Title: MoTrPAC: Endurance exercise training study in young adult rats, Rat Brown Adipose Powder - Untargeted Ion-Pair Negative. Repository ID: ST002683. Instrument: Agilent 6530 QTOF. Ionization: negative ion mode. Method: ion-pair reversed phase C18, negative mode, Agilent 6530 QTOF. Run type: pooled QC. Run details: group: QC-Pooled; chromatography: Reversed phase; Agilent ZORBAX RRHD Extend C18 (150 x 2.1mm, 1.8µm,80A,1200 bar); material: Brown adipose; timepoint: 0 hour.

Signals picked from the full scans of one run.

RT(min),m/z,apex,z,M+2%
5.91,639.765,4.0e3,-,-
5.91,800.003,3.3e3,-,-
5.91,956.679,3.2e3,-,-
5.91,448.816,2.9e3,-,-
5.91,940.713,2.5e3,-,-
5.91,541.790,2.4e3,-,-
5.91,348.842,2.3e3,-,-
5.91,644.770,2.3e3,-,-
5.91,420.803,2.2e3,-,-
5.93,285.022,6.8e3,1,-
5.93,544.797,6.1e3,-,-
5.93,322.826,5.1e3,-,-
5.93,642.774,4.2e3,-,-
5.93,582.068,4.1e3,-,-
5.93,319.827,3.1e3,-,-
5.93,316.828,3.0e3,-,-
5.93,546.795,3.0e3,-,-
5.93,680.045,2.9e3,-,-
5.95,488.877,1.1e4,-,-
5.95,510.859,8.7e3,-,-
5.95,586.855,4.8e3,-,-
5.95,608.836,3.6e3,-,-
5.95,826.772,3.2e3,-,-
5.95,320.826,3.1e3,-,-
5.95,706.812,2.3e3,-,-
5.96,728.794,1.0e4,-,-
5.96,446.820,7.9e3,-,-
5.96,762.732,7.6e3,-,-
5.96,198.918,6.0e3,-,-
5.96,860.708,5.8e3,-,-
5.96,664.756,3.6e3,-,-
5.96,764.730,3.5e3,-,-
5.96,862.707,2.9e3,-,-
5.96,974.651,2.4e3,-,-
5.98,428.848,9.6e3,-,-
5.98,434.864,9.4e3,-,-
5.98,848.753,6.0e3,-,-
5.98,750.776,5.0e3,-,-
5.98,962.694,4.6e3,-,-
5.98,882.690,4.1e3,-,-
5.98,980.668,3.8e3,-,-
5.98,1094.609,2.9e3,-,-
5.98,272.089,2.5e3,-,-
5.98,884.686,2.4e3,-,-
5.98,946.730,2.3e3,-,-
5.98,196.951,2.2e3,-,-
6.01,388.065,8.9e3,-,-
6.01,646.784,7.9e3,-,-
6.01,314.055,6.9e3,-,-
6.01,864.719,4.4e3,-,-
6.01,652.800,4.4e3,-,-
6.01,237.056,3.4e3,-,-
6.01,336.887,3.1e3,-,-
6.01,548.807,3.1e3,-,-
6.01,122.976,2.7e3,-,-
6.03,290.088,5.3e3,-,-
6.03,477.970,3.5e3,-,-
6.03,256.050,3.1e3,-,-
6.03,575.945,2.5e3,-,-
6.03,270.029,2.5e3,-,-
6.05,379.994,3.5e3,-,-
6.05,196.895,3.0e3,-,-
6.05,167.013,2.7e3,-,-
6.05,460.006,2.5e3,1,-
6.06,132.900,1.1e4,-,-
6.06,456.011,8.7e3,1,79
6.06,99.926,5.2e3,-,-
6.06,766.742,2.7e3,-,-
6.06,138.892,2.5e3,-,-
6.06,511.128,2.3e3,-,-
6.08,137.892,6.7e3,-,-
6.10,957.970,6.7e3,-,-
6.11,399.949,1.1e4,1,85
6.11,270.797,2.6e3,1,68
6.13,212.024,6.2e3,-,-
6.13,393.066,3.7e3,-,-
6.13,553.139,3.5e3,-,-
6.13,459.011,2.7e3,-,-
6.16,72.943,7.7e3,-,-
6.16,153.869,3.5e3,-,-
6.18,155.866,2.7e3,-,-
6.21,956.974,4.2e3,-,-
6.23,436.943,3.8e3,-,-
6.25,476.959,2.9e3,-,-
6.26,758.971,2.6e3,1,-
6.26,958.972,2.3e3,-,-
6.26,598.993,2.2e3,-,-
6.28,356.999,7.3e3,1,-
6.28,779.084,2.7e3,-,-
6.30,639.011,7.0e3,1,8
6.30,217.003,6.7e3,-,-
6.30,96.970,5.1e3,-,-
6.30,316.981,5.0e3,-,-
6.30,525.073,5.0e3,-,-
6.30,387.109,3.8e3,1,-
6.30,921.022,3.3e3,1,-
6.30,660.993,2.9e3,-,-
6.30,1083.075,2.5e3,1,-
6.30,654.978,2.5e3,-,-
6.30,817.030,2.3e3,1,-
6.31,378.981,5.8e3,-,-
6.31,341.025,5.5e3,-,-
6.31,59.014,3.4e3,-,-
6.31,823.046,3.3e3,1,-
6.31,299.006,3.2e3,-,-
6.31,155.002,2.4e3,-,-
6.33,434.014,5.5e3,-,-
6.33,305.012,4.9e3,1,-
6.33,264.015,4.1e3,-,-
6.35,1061.093,5.1e3,1,14
6.35,1073.006,3.2e3,1,-
6.35,647.031,2.3e3,-,-
6.36,307.035,7.6e3,-,-
6.36,694.043,5.1e3,1,17
6.36,477.034,4.4e3,-,-
6.38,358.948,8.1e3,1,-
6.38,311.039,3.9e3,1,-
6.38,251.928,3.0e3,1,-
6.40,1010.027,9.6e3,1,7
6.41,686.043,2.7e3,-,-
6.43,310.046,2.7e3,-,-
6.43,406.317,2.6e3,1,-
6.45,133.053,1.1e4,-,-
6.45,279.060,9.6e3,1,-
6.45,201.038,7.8e3,-,-
6.45,346.048,7.4e3,-,-
6.45,313.052,2.9e3,-,-
6.46,410.048,7.3e3,-,-
6.46,273.987,7.2e3,-,-
6.46,352.062,6.0e3,-,-
6.46,458.059,4.4e3,-,-
6.46,144.031,3.5e3,-,-
6.46,385.057,3.4e3,-,-
6.46,182.013,3.1e3,-,-
6.46,391.074,2.8e3,-,-
6.46,247.994,2.6e3,-,-
6.46,126.020,2.3e3,-,-
6.48,277.024,5.2e3,-,-
6.48,316.036,5.1e3,1,-
6.48,419.049,3.8e3,1,-
6.48,389.039,3.5e3,-,-
6.48,483.050,2.5e3,-,-
6.48,381.107,2.5e3,-,-
6.48,404.056,2.2e3,-,-
6.49,171.027,5.0e3,-,-
6.49,359.028,4.1e3,-,-
6.49,286.025,3.6e3,-,-
6.49,428.052,3.4e3,-,-
6.49,324.087,3.4e3,-,-
6.49,441.028,3.0e3,-,-
6.49,353.991,2.8e3,-,-
6.49,210.038,2.6e3,-,-
6.49,368.030,2.5e3,-,-
6.49,439.993,2.4e3,-,-
6.49,277.059,2.4e3,-,-
6.49,336.963,2.2e3,-,-
6.51,247.014,9.1e3,-,-
6.51,287.051,4.5e3,-,-
6.51,155.002,3.6e3,-,-
6.51,146.046,3.4e3,-,-
6.51,398.039,3.0e3,-,-
6.51,111.020,2.5e3,-,-
6.51,349.055,2.2e3,-,-
6.53,329.017,6.8e3,1,-
6.53,204.966,6.3e3,-,-
6.53,411.019,4.9e3,-,-
6.53,286.969,3.6e3,-,-
6.53,409.068,3.5e3,-,-
6.53,318.973,3.2e3,-,-
6.53,306.952,2.7e3,-,-
6.53,371.003,2.6e3,-,-
6.54,122.976,6.6e3,-,-
6.54,368.972,3.6e3,-,-
6.54,411.023,3.5e3,-,-
6.54,456.997,2.7e3,-,-
6.54,450.976,2.5e3,-,-
6.54,434.950,2.5e3,-,-
6.56,333.081,5.5e3,-,-
6.56,346.990,3.0e3,-,-
6.56,474.967,2.6e3,-,-
6.56,322.114,2.3e3,-,-
6.56,334.978,2.2e3,-,-
6.58,311.099,9.7e3,1,-
6.58,381.008,7.8e3,-,-
6.58,549.063,6.0e3,1,-
6.58,340.993,5.3e3,-,-
6.58,401.046,4.6e3,-,-
6.58,579.071,3.2e3,-,-
6.58,160.962,3.0e3,-,-
6.58,440.958,2.4e3,-,-
6.58,484.977,2.4e3,-,-
6.58,571.130,2.3e3,-,-
6.58,267.109,2.2e3,-,-
6.59,276.941,6.4e3,-,-
6.59,316.980,6.3e3,-,-
6.59,555.082,5.4e3,-,-
6.59,398.981,5.2e3,-,-
6.59,374.991,4.8e3,-,-
6.59,408.992,4.2e3,-,-
6.59,387.017,3.8e3,-,-
